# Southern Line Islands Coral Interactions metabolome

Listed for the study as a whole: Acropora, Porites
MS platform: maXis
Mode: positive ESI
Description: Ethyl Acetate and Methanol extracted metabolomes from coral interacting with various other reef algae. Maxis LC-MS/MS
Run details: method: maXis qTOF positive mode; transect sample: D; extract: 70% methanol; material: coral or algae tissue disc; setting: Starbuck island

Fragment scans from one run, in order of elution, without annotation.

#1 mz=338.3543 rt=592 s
BEGIN PEAKS
86.0811 | 999
95.0859 | 552
122.1047 | 582
123.0390 | 582
125.0919 | 656
137.0961 | 522
149.1370 | 537
184.8906 | 686
192.0741 | 611
193.0823 | 731
224.1276 | 522
226.9463 | 448
247.1515 | 626
265.1046 | 522
265.1338 | 507
296.3394 | 701
318.1619 | 611
323.1373 | 671
END PEAKS

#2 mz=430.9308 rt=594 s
BEGIN PEAKS
90.9765 | 543
149.0230 | 446
158.9652 | 999
203.1022 | 466
207.1099 | 378
226.9495 | 398
228.1025 | 417
235.1359 | 408
255.0492 | 427
275.1936 | 408
282.1342 | 408
319.2249 | 456
334.2662 | 378
345.2389 | 388
346.2752 | 437
360.1411 | 388
371.2011 | 388
429.3109 | 427
END PEAKS

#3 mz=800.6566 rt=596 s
BEGIN PEAKS
158.9580 | 194
265.1049 | 206
287.1812 | 194
305.1725 | 247
323.1120 | 194
337.1615 | 194
365.1325 | 344
369.0795 | 206
466.5370 | 999
467.5375 | 206
514.4514 | 194
768.0011 | 223
784.7827 | 194
797.4940 | 243
797.5322 | 400
797.6393 | 194
798.5291 | 251
798.7982 | 190
END PEAKS

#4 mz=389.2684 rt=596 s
BEGIN PEAKS
162.0621 | 602
167.0458 | 561
198.1320 | 931
218.0815 | 643
262.0609 | 575
269.2790 | 630
275.0449 | 616
303.2354 | 630
309.8354 | 739
315.1729 | 575
328.1553 | 575
331.1692 | 588
333.2074 | 643
348.8873 | 630
374.2404 | 588
386.2092 | 630
387.2360 | 999
387.3482 | 616
END PEAKS

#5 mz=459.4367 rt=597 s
BEGIN PEAKS
133.0890 | 509
139.0634 | 852
175.0683 | 441
251.1199 | 470
287.1411 | 441
291.2219 | 480
333.2763 | 451
399.3049 | 480
401.2879 | 676
401.3134 | 441
403.2801 | 451
443.2539 | 539
445.3780 | 441
456.2640 | 451
456.7914 | 470
457.3076 | 882
457.4008 | 999
457.4467 | 509
END PEAKS

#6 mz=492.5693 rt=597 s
BEGIN PEAKS
72.9585 | 467
109.1031 | 532
123.1152 | 478
150.9732 | 467
193.0772 | 554
211.0806 | 467
221.1138 | 967
225.1184 | 500
226.9468 | 521
244.8389 | 521
263.1934 | 521
434.3288 | 500
435.2834 | 619
461.2732 | 500
480.5573 | 521
490.2978 | 999
490.3863 | 717
490.5350 | 597
END PEAKS

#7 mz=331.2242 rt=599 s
BEGIN PEAKS
128.9571 | 809
135.0972 | 620
146.0999 | 637
156.9968 | 999
157.0891 | 568
161.1033 | 792
173.0149 | 568
181.0946 | 603
217.1010 | 534
231.1971 | 620
233.0894 | 551
245.8582 | 568
261.1372 | 723
269.2726 | 706
287.1915 | 723
301.1423 | 551
329.1658 | 551
329.2011 | 568
END PEAKS

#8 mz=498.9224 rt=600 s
BEGIN PEAKS
138.0582 | 80
151.1175 | 84
158.9659 | 213
199.0667 | 84
226.9515 | 999
233.1107 | 126
362.9245 | 90
369.0721 | 79
388.3588 | 151
389.2546 | 103
431.1984 | 88
452.4498 | 85
496.3238 | 188
496.5626 | 126
496.8385 | 159
497.2932 | 131
497.3415 | 179
497.4008 | 123
END PEAKS

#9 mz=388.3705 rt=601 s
BEGIN PEAKS
132.9469 | 784
133.9678 | 646
137.0935 | 722
149.0173 | 630
159.1181 | 722
199.0794 | 676
205.1146 | 661
230.1020 | 630
285.0660 | 615
314.1692 | 646
317.1999 | 661
318.2279 | 999
330.1655 | 722
333.1953 | 707
341.1779 | 661
345.2006 | 646
386.0788 | 646
386.1883 | 661
END PEAKS

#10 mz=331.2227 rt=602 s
BEGIN PEAKS
119.0860 | 871
125.0938 | 701
127.0762 | 531
128.9520 | 765
135.0805 | 850
135.1175 | 680
137.0609 | 914
147.0923 | 531
159.1005 | 701
166.2025 | 552
177.0827 | 999
216.1716 | 829
240.2718 | 850
261.1104 | 510
263.1470 | 680
269.1149 | 914
312.3163 | 446
329.1898 | 871
END PEAKS

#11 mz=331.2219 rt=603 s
BEGIN PEAKS
97.0638 | 613
113.0989 | 578
123.0828 | 596
135.0017 | 648
137.1284 | 701
140.9821 | 929
152.1314 | 754
159.1205 | 754
161.0470 | 561
191.0708 | 578
201.1064 | 701
211.1702 | 824
217.0502 | 999
240.2624 | 736
253.0019 | 771
261.1346 | 754
264.1293 | 491
329.1931 | 631
END PEAKS

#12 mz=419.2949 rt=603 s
BEGIN PEAKS
154.0646 | 550
158.9698 | 762
165.0727 | 812
171.0614 | 562
217.0385 | 599
221.1245 | 712
237.1509 | 550
277.1769 | 574
280.0773 | 649
299.3407 | 587
305.1678 | 574
307.0901 | 637
329.2148 | 637
331.2982 | 674
333.2683 | 562
373.3268 | 612
403.8177 | 812
417.3074 | 999
END PEAKS

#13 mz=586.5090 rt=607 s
BEGIN PEAKS
291.2426 | 572
319.2194 | 589
376.3265 | 598
499.4794 | 598
508.4491 | 538
527.4886 | 658
528.4490 | 521
536.4481 | 957
554.5016 | 555
566.3301 | 504
566.4818 | 495
567.4745 | 641
568.4736 | 504
569.4807 | 769
583.3334 | 666
583.3884 | 999
583.4709 | 487
584.4752 | 854
END PEAKS

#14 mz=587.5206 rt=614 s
BEGIN PEAKS
108.0801 | 179
127.0806 | 128
167.0297 | 156
177.9604 | 149
411.2148 | 137
422.2255 | 193
459.1702 | 132
489.4266 | 177
499.4692 | 209
500.4894 | 135
525.5057 | 167
527.4391 | 179
546.7218 | 125
567.4960 | 146
569.4846 | 274
584.4684 | 246
585.3535 | 149
585.4822 | 999
END PEAKS

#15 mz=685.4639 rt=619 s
BEGIN PEAKS
97.0995 | 311
136.1124 | 331
190.0359 | 324
207.1443 | 378
247.2177 | 392
257.0780 | 358
305.2144 | 385
345.1317 | 311
349.1850 | 337
376.2223 | 392
431.3141 | 459
454.4672 | 344
480.2081 | 337
488.2933 | 324
548.8483 | 351
681.6051 | 392
683.5476 | 999
683.6370 | 527
END PEAKS

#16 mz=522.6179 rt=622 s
BEGIN PEAKS
98.0804 | 380
111.1204 | 373
123.0460 | 352
139.1545 | 352
157.1262 | 345
207.1008 | 352
219.1387 | 359
223.1333 | 359
254.2768 | 352
261.1463 | 478
282.3204 | 345
305.2068 | 535
519.2969 | 366
519.4028 | 922
519.5714 | 422
520.4108 | 429
520.5833 | 999
520.8198 | 605
END PEAKS

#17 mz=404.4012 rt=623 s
BEGIN PEAKS
69.9571 | 645
132.8741 | 676
192.1354 | 799
193.0829 | 876
203.0343 | 691
208.8525 | 707
211.0500 | 707
237.1059 | 753
267.1120 | 661
275.1973 | 661
280.2989 | 676
283.2624 | 722
305.2288 | 722
331.2061 | 999
345.1913 | 691
347.1873 | 676
348.2006 | 753
355.2029 | 830
END PEAKS

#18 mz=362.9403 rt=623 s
BEGIN PEAKS
90.9769 | 226
153.0543 | 178
158.9635 | 714
163.0724 | 178
169.8125 | 189
205.0900 | 189
215.1818 | 181
224.0895 | 189
226.9495 | 400
233.1125 | 174
234.1880 | 226
249.1914 | 192
251.1611 | 185
305.2130 | 196
346.1942 | 237
361.2137 | 459
361.2318 | 599
361.2717 | 999
END PEAKS

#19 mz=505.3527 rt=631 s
BEGIN PEAKS
137.0426 | 290
147.1192 | 274
219.7453 | 280
228.2245 | 399
233.1134 | 357
246.0421 | 280
256.2599 | 450
389.3091 | 264
394.2216 | 430
417.2641 | 305
485.3311 | 280
502.3971 | 274
502.4757 | 300
503.3056 | 719
503.3237 | 497
503.3327 | 999
503.3971 | 518
503.4484 | 580
END PEAKS

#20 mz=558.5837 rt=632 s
BEGIN PEAKS
216.9196 | 811
217.0466 | 624
226.9542 | 862
235.1340 | 849
253.1856 | 599
273.1261 | 612
277.1491 | 687
277.2135 | 599
346.1737 | 699
377.1555 | 637
448.2704 | 612
449.2903 | 924
491.2335 | 612
555.3772 | 999
555.4513 | 674
555.6138 | 836
556.4445 | 612
556.4752 | 874
END PEAKS

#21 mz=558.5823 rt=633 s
BEGIN PEAKS
158.9677 | 876
167.0309 | 725
226.9469 | 999
233.1335 | 684
277.1341 | 739
278.9255 | 794
320.1909 | 698
323.7050 | 643
335.1635 | 725
337.1692 | 671
429.2594 | 712
447.2924 | 739
448.3200 | 657
449.2831 | 794
501.4635 | 890
555.3602 | 931
555.4683 | 972
556.4697 | 944
END PEAKS

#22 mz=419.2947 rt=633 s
BEGIN PEAKS
127.0333 | 293
163.0737 | 356
191.0677 | 299
201.1286 | 356
205.1112 | 528
225.1557 | 331
249.1727 | 299
273.1420 | 324
285.1762 | 305
293.1360 | 433
333.1595 | 350
351.2053 | 299
359.2679 | 305
361.2728 | 407
363.1782 | 337
416.5061 | 324
417.2561 | 999
417.3900 | 312
END PEAKS

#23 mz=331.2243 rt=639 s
BEGIN PEAKS
111.0406 | 613
119.0818 | 999
136.1190 | 759
176.0435 | 466
184.1118 | 559
193.0876 | 493
201.1632 | 613
212.2306 | 386
215.1254 | 666
231.0573 | 719
235.1292 | 320
287.1570 | 573
303.1308 | 466
303.1898 | 333
314.2084 | 359
318.7086 | 333
329.1812 | 639
329.2841 | 666
END PEAKS

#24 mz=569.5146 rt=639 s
BEGIN PEAKS
125.0205 | 95
158.9653 | 500
175.0388 | 93
175.1310 | 89
195.1035 | 89
226.9495 | 999
259.0885 | 89
361.3157 | 117
381.2257 | 91
407.1772 | 89
421.3268 | 89
464.5348 | 128
494.3360 | 110
501.4067 | 91
501.4593 | 139
566.6946 | 134
567.0500 | 117
567.4702 | 232
END PEAKS

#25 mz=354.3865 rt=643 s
BEGIN PEAKS
98.0950 | 758
102.0902 | 708
105.0703 | 645
111.1177 | 607
114.0985 | 619
116.1100 | 670
119.0864 | 619
125.0208 | 506
161.1411 | 544
173.0567 | 518
185.1128 | 569
197.1079 | 582
224.2529 | 619
284.2909 | 758
294.3251 | 645
313.1409 | 518
313.3382 | 518
336.3637 | 999
END PEAKS

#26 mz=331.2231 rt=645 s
BEGIN PEAKS
122.0607 | 880
123.0412 | 660
138.1047 | 999
147.0756 | 694
148.1105 | 610
172.1177 | 762
191.0135 | 813
201.1266 | 593
214.1342 | 796
225.1268 | 593
227.1771 | 728
245.1560 | 711
255.1376 | 508
263.1184 | 610
271.1566 | 542
271.9799 | 508
275.1219 | 762
329.1823 | 965
END PEAKS

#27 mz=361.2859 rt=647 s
BEGIN PEAKS
56.0071 | 659
90.9759 | 615
104.9907 | 571
113.0590 | 461
123.1184 | 571
125.0585 | 505
157.0838 | 472
158.9651 | 505
206.0796 | 483
215.1285 | 461
217.1094 | 549
231.0605 | 472
233.2227 | 461
237.0989 | 472
256.0541 | 483
265.1013 | 747
315.1725 | 505
359.2171 | 999
END PEAKS

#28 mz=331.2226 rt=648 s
BEGIN PEAKS
119.0864 | 861
120.0893 | 431
169.0860 | 809
184.1114 | 775
187.8790 | 689
195.1281 | 534
233.0731 | 999
266.1191 | 465
273.1391 | 861
273.1621 | 413
288.9569 | 362
302.2056 | 551
303.3416 | 620
314.2183 | 603
314.3100 | 500
315.1504 | 724
317.1641 | 689
329.1983 | 896
END PEAKS

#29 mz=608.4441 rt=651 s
BEGIN PEAKS
125.1251 | 433
151.1537 | 415
162.0186 | 575
191.1811 | 433
270.2688 | 415
282.3119 | 955
283.2653 | 415
283.3225 | 513
337.1534 | 442
393.1348 | 495
435.4686 | 513
453.2996 | 442
501.4281 | 468
503.9003 | 415
520.5746 | 522
571.4684 | 415
605.4083 | 999
606.3798 | 804
END PEAKS

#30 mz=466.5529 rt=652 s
BEGIN PEAKS
51.0316 | 544
137.0962 | 522
179.0965 | 510
179.1311 | 477
207.1312 | 965
209.0735 | 622
218.1020 | 500
221.1371 | 466
240.1707 | 466
252.1234 | 455
293.1344 | 510
293.1957 | 455
295.1530 | 500
307.2307 | 500
381.2417 | 510
427.2104 | 455
463.3008 | 844
464.3012 | 999
END PEAKS

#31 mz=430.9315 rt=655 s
BEGIN PEAKS
158.9633 | 579
187.1221 | 159
195.1066 | 159
222.0586 | 165
222.9612 | 177
226.9514 | 999
261.1434 | 153
319.2423 | 237
328.7214 | 159
333.1820 | 159
345.2940 | 162
375.2150 | 216
384.0490 | 147
387.2834 | 216
429.2658 | 393
429.2841 | 195
429.2922 | 210
429.3267 | 420
END PEAKS

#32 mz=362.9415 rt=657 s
BEGIN PEAKS
90.9789 | 193
123.1029 | 76
135.1129 | 92
158.9630 | 332
159.8748 | 85
175.0778 | 76
184.0658 | 80
193.0841 | 137
222.1204 | 85
226.9495 | 305
251.1694 | 78
257.1314 | 89
257.1537 | 87
295.1205 | 92
345.2230 | 96
361.1742 | 121
361.2300 | 502
361.2684 | 999
END PEAKS

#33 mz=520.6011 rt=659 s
BEGIN PEAKS
150.1056 | 395
239.0947 | 425
268.2945 | 529
274.1481 | 373
335.1788 | 611
347.2597 | 432
405.2351 | 410
415.3177 | 410
473.3569 | 373
487.3330 | 380
500.3854 | 388
517.3022 | 484
517.3707 | 477
517.4503 | 380
518.4375 | 641
518.4708 | 999
518.5722 | 447
518.8601 | 567
END PEAKS

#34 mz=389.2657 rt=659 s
BEGIN PEAKS
83.9248 | 602
92.0286 | 589
107.9725 | 782
119.0838 | 551
123.0431 | 551
185.9906 | 602
224.9502 | 589
233.1146 | 628
261.0943 | 666
275.1991 | 551
285.1634 | 577
331.1882 | 704
333.1995 | 999
347.1877 | 551
377.6970 | 653
387.2017 | 628
387.2347 | 871
387.2725 | 564
END PEAKS

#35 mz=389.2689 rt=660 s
BEGIN PEAKS
134.0921 | 633
149.0248 | 620
161.0141 | 544
165.1597 | 556
170.0918 | 633
191.1424 | 594
193.0928 | 544
207.1032 | 594
207.1306 | 582
233.0853 | 708
261.1425 | 721
276.1275 | 683
319.1808 | 569
329.2040 | 594
330.1834 | 569
333.1675 | 582
373.2154 | 582
387.2749 | 999
END PEAKS

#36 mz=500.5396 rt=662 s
BEGIN PEAKS
53.9911 | 178
90.9743 | 200
125.0255 | 137
158.9630 | 999
172.1418 | 151
226.9505 | 785
226.9889 | 137
243.3061 | 148
246.1614 | 140
371.2860 | 134
445.3615 | 217
457.2753 | 156
468.8235 | 148
484.3305 | 154
496.5638 | 162
496.8105 | 140
497.5737 | 851
498.5745 | 228
END PEAKS

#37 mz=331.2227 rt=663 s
BEGIN PEAKS
109.0719 | 788
123.1166 | 613
125.0543 | 666
129.9876 | 631
131.9579 | 596
134.0928 | 753
135.0440 | 788
179.0941 | 631
184.1070 | 736
191.1048 | 631
223.0863 | 543
240.1402 | 596
248.1512 | 999
254.1822 | 543
263.1320 | 526
263.1740 | 701
285.1781 | 771
329.2382 | 648
END PEAKS

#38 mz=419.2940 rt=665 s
BEGIN PEAKS
127.0336 | 756
165.0499 | 805
169.8843 | 543
233.1189 | 533
235.1398 | 660
259.1107 | 524
319.2344 | 776
349.0424 | 572
349.2321 | 563
359.2511 | 708
360.2379 | 747
361.1867 | 621
361.2435 | 611
417.2433 | 737
417.2519 | 563
417.2706 | 669
417.2933 | 941
417.3633 | 999
END PEAKS

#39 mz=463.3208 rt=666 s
BEGIN PEAKS
122.1025 | 403
133.1009 | 453
137.0588 | 478
157.0189 | 403
189.0854 | 436
221.1049 | 487
235.1263 | 764
242.2806 | 646
249.1267 | 403
267.2477 | 411
305.1443 | 394
337.1600 | 478
364.1780 | 445
401.3060 | 394
402.3137 | 403
444.3484 | 428
461.2731 | 571
461.3261 | 999
END PEAKS

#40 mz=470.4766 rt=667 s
BEGIN PEAKS
102.0620 | 195
109.1004 | 195
116.0527 | 367
116.0693 | 466
123.1159 | 198
172.1155 | 361
198.9921 | 214
228.1925 | 227
280.2997 | 386
298.3101 | 511
340.3169 | 562
341.3308 | 255
358.3307 | 999
388.2519 | 195
467.3150 | 249
467.5330 | 498
467.8142 | 319
468.5493 | 351
END PEAKS

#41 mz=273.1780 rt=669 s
BEGIN PEAKS
91.0649 | 807
107.0850 | 788
110.0652 | 846
124.0807 | 615
127.1143 | 922
133.0822 | 884
133.1006 | 711
135.0018 | 711
138.0646 | 941
147.0994 | 807
173.0979 | 692
176.1119 | 480
185.1311 | 999
196.1053 | 615
214.1512 | 749
227.1406 | 519
256.1490 | 595
271.2150 | 673
END PEAKS

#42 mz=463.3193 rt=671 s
BEGIN PEAKS
139.0629 | 279
149.1417 | 374
193.0784 | 363
203.1044 | 285
217.1591 | 301
218.0781 | 279
223.0886 | 391
235.0956 | 301
249.1338 | 352
249.1830 | 296
253.1321 | 274
277.1675 | 480
401.2337 | 419
423.2654 | 296
460.8015 | 441
461.2702 | 977
461.3188 | 285
461.3548 | 999
END PEAKS

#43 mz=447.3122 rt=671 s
BEGIN PEAKS
84.8922 | 350
133.0824 | 435
153.0906 | 357
158.9661 | 535
175.0388 | 378
175.9563 | 357
190.9913 | 385
207.1007 | 350
223.0549 | 400
223.0975 | 393
322.1681 | 364
337.1588 | 378
347.1822 | 535
361.1681 | 407
383.1750 | 393
445.2825 | 657
445.3258 | 749
445.3634 | 999
END PEAKS

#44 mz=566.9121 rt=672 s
BEGIN PEAKS
158.9626 | 693
161.1302 | 109
163.0713 | 120
226.9510 | 999
254.2780 | 145
262.1854 | 105
282.3144 | 214
289.7016 | 113
348.2540 | 109
362.9173 | 111
376.2512 | 109
464.4976 | 139
464.5225 | 164
465.5065 | 128
562.8854 | 115
563.3677 | 237
564.3782 | 267
565.3482 | 204
END PEAKS

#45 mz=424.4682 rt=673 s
BEGIN PEAKS
123.0404 | 494
173.1772 | 670
183.0654 | 472
220.1995 | 516
222.0582 | 472
228.1168 | 505
251.1241 | 867
280.1677 | 615
286.3211 | 571
293.2055 | 494
296.3280 | 494
308.2287 | 505
313.3304 | 538
359.1586 | 999
377.2333 | 560
422.2454 | 977
422.3241 | 483
422.4246 | 736
END PEAKS

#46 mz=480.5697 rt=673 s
BEGIN PEAKS
137.1286 | 573
149.0517 | 561
155.1117 | 536
177.0881 | 646
197.0656 | 536
207.1350 | 694
217.1121 | 609
256.2621 | 536
258.2799 | 585
286.3098 | 585
291.1234 | 622
324.2506 | 694
343.1221 | 755
375.2490 | 585
379.1803 | 573
415.2776 | 999
445.2798 | 707
478.2833 | 731
END PEAKS

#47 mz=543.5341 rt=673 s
BEGIN PEAKS
46.9411 | 477
71.0263 | 531
163.1530 | 486
209.1134 | 738
226.9534 | 432
289.1774 | 459
291.2015 | 468
305.2114 | 522
321.6788 | 423
387.2886 | 423
408.7610 | 477
423.2572 | 558
441.4075 | 477
487.4222 | 594
501.3926 | 531
541.3516 | 594
541.4890 | 999
542.0275 | 450
END PEAKS

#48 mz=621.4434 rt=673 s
BEGIN PEAKS
158.9649 | 474
165.0847 | 504
212.2537 | 555
216.9233 | 999
226.9532 | 606
254.2780 | 464
283.3181 | 454
295.1821 | 555
341.2701 | 474
349.1951 | 595
379.1626 | 575
394.4463 | 626
417.2959 | 464
520.5983 | 524
619.3621 | 968
619.4007 | 968
619.4886 | 686
619.8879 | 474
END PEAKS

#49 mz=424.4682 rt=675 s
BEGIN PEAKS
111.1183 | 447
125.1030 | 489
162.0873 | 458
163.1482 | 479
172.1646 | 531
173.0932 | 489
207.1325 | 593
228.2323 | 999
229.1886 | 468
235.1289 | 520
256.2608 | 958
259.0920 | 624
289.0695 | 489
296.3361 | 541
309.1873 | 500
315.1232 | 458
359.2510 | 718
421.2987 | 604
END PEAKS

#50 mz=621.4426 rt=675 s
BEGIN PEAKS
107.0833 | 368
111.1139 | 340
155.1863 | 347
158.9656 | 368
183.1357 | 340
216.9180 | 361
226.9500 | 999
319.1711 | 340
393.2658 | 354
431.3465 | 347
484.2940 | 333
489.4103 | 382
618.4229 | 389
618.4848 | 368
618.6357 | 444
619.3072 | 430
619.4047 | 853
619.4990 | 687
END PEAKS

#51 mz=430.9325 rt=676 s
BEGIN PEAKS
136.1191 | 155
158.9646 | 999
159.0155 | 160
161.0879 | 135
219.1496 | 168
226.9490 | 281
237.1051 | 130
239.1261 | 149
261.0950 | 124
329.1653 | 127
363.3279 | 124
373.2266 | 146
375.2607 | 130
387.2868 | 166
415.2853 | 185
429.2379 | 196
429.3133 | 135
429.3253 | 155
END PEAKS

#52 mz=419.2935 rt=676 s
BEGIN PEAKS
123.0378 | 680
145.0167 | 422
163.0694 | 370
165.0937 | 413
179.1071 | 431
193.0858 | 439
195.0676 | 370
247.1749 | 413
283.1521 | 387
287.1607 | 405
293.1352 | 474
325.2697 | 431
351.1951 | 396
385.2433 | 405
403.2407 | 525
417.2537 | 999
417.2965 | 663
417.3275 | 379
END PEAKS

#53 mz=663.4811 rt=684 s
BEGIN PEAKS
122.0954 | 211
221.1123 | 191
226.9485 | 569
263.1593 | 191
351.1680 | 264
362.9128 | 260
375.2207 | 191
382.3950 | 203
417.7663 | 207
495.2582 | 999
496.2704 | 292
551.3210 | 999
552.3301 | 569
607.3829 | 772
608.3851 | 422
660.5361 | 199
661.3647 | 248
661.5383 | 341
END PEAKS

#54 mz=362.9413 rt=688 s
BEGIN PEAKS
58.0650 | 136
90.9762 | 227
105.0685 | 145
158.9632 | 464
177.1550 | 150
193.0869 | 237
221.1203 | 153
223.0989 | 153
226.9502 | 382
233.1170 | 172
235.0903 | 216
301.2229 | 136
303.2220 | 156
344.2236 | 136
360.2149 | 199
361.1278 | 194
361.2263 | 715
361.2696 | 999
END PEAKS

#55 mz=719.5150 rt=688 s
BEGIN PEAKS
123.1147 | 486
140.0651 | 476
158.9641 | 729
214.1319 | 476
226.9552 | 999
271.0067 | 504
310.1793 | 523
313.1590 | 822
337.1035 | 719
362.9342 | 971
409.2134 | 486
410.4423 | 691
494.5663 | 682
543.4160 | 757
656.6340 | 560
716.6627 | 551
717.5435 | 925
717.7724 | 551
END PEAKS

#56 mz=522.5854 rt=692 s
BEGIN PEAKS
126.0553 | 46
151.1420 | 43
158.9634 | 56
243.3021 | 44
254.2839 | 89
270.3110 | 59
286.3067 | 57
338.1888 | 45
410.4352 | 105
435.8554 | 44
457.3698 | 54
481.2283 | 45
481.2593 | 49
519.3599 | 79
519.5501 | 52
520.3144 | 72
520.4055 | 54
520.5811 | 999
END PEAKS

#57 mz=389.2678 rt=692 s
BEGIN PEAKS
124.0477 | 476
166.0566 | 495
177.0856 | 418
178.9897 | 561
181.0835 | 495
247.1639 | 476
261.1431 | 476
273.1332 | 418
277.1434 | 780
279.1128 | 428
319.2277 | 514
330.2529 | 466
331.1814 | 618
331.2205 | 418
331.2556 | 485
332.1945 | 418
373.2739 | 428
387.2363 | 999
END PEAKS

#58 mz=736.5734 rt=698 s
BEGIN PEAKS
186.1272 | 972
226.8748 | 639
226.9377 | 999
239.1266 | 599
253.1108 | 693
319.2044 | 613
349.1703 | 626
362.9207 | 879
379.1816 | 639
398.9987 | 613
402.7566 | 639
408.7745 | 706
409.2637 | 666
420.3156 | 613
430.9145 | 799
431.9097 | 706
437.2331 | 613
607.3787 | 893
END PEAKS

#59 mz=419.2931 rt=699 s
BEGIN PEAKS
136.0842 | 574
151.1147 | 481
161.0979 | 481
167.0867 | 481
261.1444 | 721
265.1758 | 425
291.2289 | 435
293.1404 | 712
301.1140 | 481
304.1229 | 425
315.1901 | 463
359.2795 | 472
361.2743 | 463
417.1661 | 657
417.2305 | 425
417.2456 | 629
417.2835 | 694
417.3271 | 999
END PEAKS

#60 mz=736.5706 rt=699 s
BEGIN PEAKS
155.1019 | 782
158.9610 | 866
226.9502 | 849
247.0419 | 799
248.1474 | 849
265.1272 | 782
287.1841 | 799
334.2327 | 749
416.1666 | 782
430.9094 | 749
435.3735 | 999
460.7847 | 982
634.8842 | 833
663.4449 | 816
669.4175 | 833
673.9427 | 833
693.4478 | 866
733.8030 | 982
END PEAKS
